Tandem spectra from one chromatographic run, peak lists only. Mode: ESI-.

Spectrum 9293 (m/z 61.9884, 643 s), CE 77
# tall [> 40 %]
61.9885
# short [≤ 10 %]
45.9935

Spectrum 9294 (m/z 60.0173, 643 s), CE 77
# tall [> 40 %]
60.0173

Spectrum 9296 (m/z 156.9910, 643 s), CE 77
# tall [> 40 %]
59.0139
# short [≤ 10 %]
51.9450; 112.9233; 114.9343

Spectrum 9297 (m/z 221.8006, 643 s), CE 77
# tall [> 40 %]
123.9022
# medium [10–40 %]
221.8010
# short [≤ 10 %]
217.8758

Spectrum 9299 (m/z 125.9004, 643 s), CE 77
# tall [> 40 %]
125.9000
# short [≤ 10 %]
53.0524; 68.2469; 73.0628

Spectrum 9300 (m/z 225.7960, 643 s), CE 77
# tall [> 40 %]
125.8999
# medium [10–40 %]
123.9022; 127.8977; 225.7966
# short [≤ 10 %]
149.0500

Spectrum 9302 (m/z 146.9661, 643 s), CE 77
# tall [> 40 %]
61.9885
# short [≤ 10 %]
45.9935

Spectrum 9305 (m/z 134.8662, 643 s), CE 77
# tall [> 40 %]
134.8656
# short [≤ 10 %]
99.9261

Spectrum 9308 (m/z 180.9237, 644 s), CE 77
# tall [> 40 %]
83.0252
# medium [10–40 %]
41.0145; 63.0865; 112.1265; 180.9245

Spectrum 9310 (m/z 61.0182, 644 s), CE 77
# tall [> 40 %]
61.0182

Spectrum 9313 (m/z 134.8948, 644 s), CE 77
# tall [> 40 %]
134.8946
# medium [10–40 %]
99.9259

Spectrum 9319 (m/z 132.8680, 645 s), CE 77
# tall [> 40 %]
132.8681
# short [≤ 10 %]
56.0814

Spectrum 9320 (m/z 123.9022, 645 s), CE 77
# tall [> 40 %]
123.9023
# short [≤ 10 %]
47.7146; 77.7525; 94.0297

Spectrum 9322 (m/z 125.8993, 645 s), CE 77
# tall [> 40 %]
125.9001
# short [≤ 10 %]
72.9787; 87.0720; 120.1611; 123.9437

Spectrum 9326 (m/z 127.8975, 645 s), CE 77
# tall [> 40 %]
127.8976
# medium [10–40 %]
54.0712
# short [≤ 10 %]
79.0042; 110.9733

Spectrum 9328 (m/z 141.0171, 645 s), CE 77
# tall [> 40 %]
59.0139

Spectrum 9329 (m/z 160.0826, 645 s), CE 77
# tall [> 40 %]
98.0628; 160.0827
# medium [10–40 %]
70.0404; 74.0155; 84.0521; 115.0895; 143.0559
# short [≤ 10 %]
85.0596

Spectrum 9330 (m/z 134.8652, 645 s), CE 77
# tall [> 40 %]
134.8656
# short [≤ 10 %]
42.0308; 99.9259

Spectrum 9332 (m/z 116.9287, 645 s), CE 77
# tall [> 40 %]
116.9287
# medium [10–40 %]
99.9261
# short [≤ 10 %]
72.0069; 94.5299

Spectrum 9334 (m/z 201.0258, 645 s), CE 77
# tall [> 40 %]
59.0139
# short [≤ 10 %]
47.1294; 49.5241; 54.4216; 69.7860; 84.2960; 201.0257

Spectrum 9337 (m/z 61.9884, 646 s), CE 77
# tall [> 40 %]
61.9885
# short [≤ 10 %]
45.9935

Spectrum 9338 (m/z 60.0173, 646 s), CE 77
# tall [> 40 %]
60.0173

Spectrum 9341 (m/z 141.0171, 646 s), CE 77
# tall [> 40 %]
59.0140; 60.0174
# medium [10–40 %]
81.4019; 82.6212; 85.8261
# short [≤ 10 %]
54.3327; 116.5615; 123.6005

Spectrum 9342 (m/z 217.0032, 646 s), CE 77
# tall [> 40 %]
59.0139
# medium [10–40 %]
116.9347; 174.9934
# short [≤ 10 %]
70.0372; 217.0042

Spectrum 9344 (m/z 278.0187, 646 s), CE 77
# tall [> 40 %]
74.0869; 141.0018; 143.8893; 170.9888; 173.0050; 187.0207; 199.8309; 256.7399

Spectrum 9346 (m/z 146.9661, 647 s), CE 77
# tall [> 40 %]
61.9885

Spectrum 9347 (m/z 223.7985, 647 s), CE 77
# tall [> 40 %]
123.9021; 125.9000
# medium [10–40 %]
223.7983
# short [≤ 10 %]
60.9381; 144.1818; 188.1057

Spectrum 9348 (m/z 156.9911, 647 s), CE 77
# tall [> 40 %]
59.0140
# short [≤ 10 %]
49.9240; 70.0866

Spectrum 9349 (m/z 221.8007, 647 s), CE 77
# tall [> 40 %]
123.9023
# short [≤ 10 %]
49.7130; 221.8002

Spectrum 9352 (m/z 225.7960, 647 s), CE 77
# tall [> 40 %]
125.8999
# medium [10–40 %]
123.9025; 127.8981; 225.7965
# short [≤ 10 %]
78.9735; 84.0393; 95.0171; 99.1376; 165.0248; 198.1562

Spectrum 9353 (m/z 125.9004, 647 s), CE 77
# tall [> 40 %]
125.9000
# short [≤ 10 %]
43.2202; 50.2268; 82.6033; 90.0248; 117.1840

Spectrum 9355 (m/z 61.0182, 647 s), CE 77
# tall [> 40 %]
61.0182

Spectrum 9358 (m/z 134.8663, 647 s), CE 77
# tall [> 40 %]
134.8656
# short [≤ 10 %]
53.0089; 99.9258

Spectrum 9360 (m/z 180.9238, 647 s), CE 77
# tall [> 40 %]
83.0253
# medium [10–40 %]
41.0146; 104.0231; 112.9224; 180.9242

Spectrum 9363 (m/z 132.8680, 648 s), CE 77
# tall [> 40 %]
132.8681
# short [≤ 10 %]
64.9592

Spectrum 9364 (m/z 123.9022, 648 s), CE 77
# tall [> 40 %]
123.9023
# short [≤ 10 %]
70.9007; 86.8939; 107.1335

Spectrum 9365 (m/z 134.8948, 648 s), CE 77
# tall [> 40 %]
134.8947
# medium [10–40 %]
99.9257
# short [≤ 10 %]
56.9037; 69.8805; 99.9084

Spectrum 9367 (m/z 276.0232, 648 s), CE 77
# tall [> 40 %]
168.9928; 171.0088
# medium [10–40 %]
185.0232; 197.0001; 229.0142

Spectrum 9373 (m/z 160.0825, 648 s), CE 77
# tall [> 40 %]
98.0628; 160.0825
# medium [10–40 %]
70.0403; 85.0595; 115.0895; 117.9291; 143.0567

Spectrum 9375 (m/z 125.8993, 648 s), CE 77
# tall [> 40 %]
125.9000
# short [≤ 10 %]
60.1547; 108.8386

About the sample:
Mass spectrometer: Thermo Orbitrap Exploris 240
This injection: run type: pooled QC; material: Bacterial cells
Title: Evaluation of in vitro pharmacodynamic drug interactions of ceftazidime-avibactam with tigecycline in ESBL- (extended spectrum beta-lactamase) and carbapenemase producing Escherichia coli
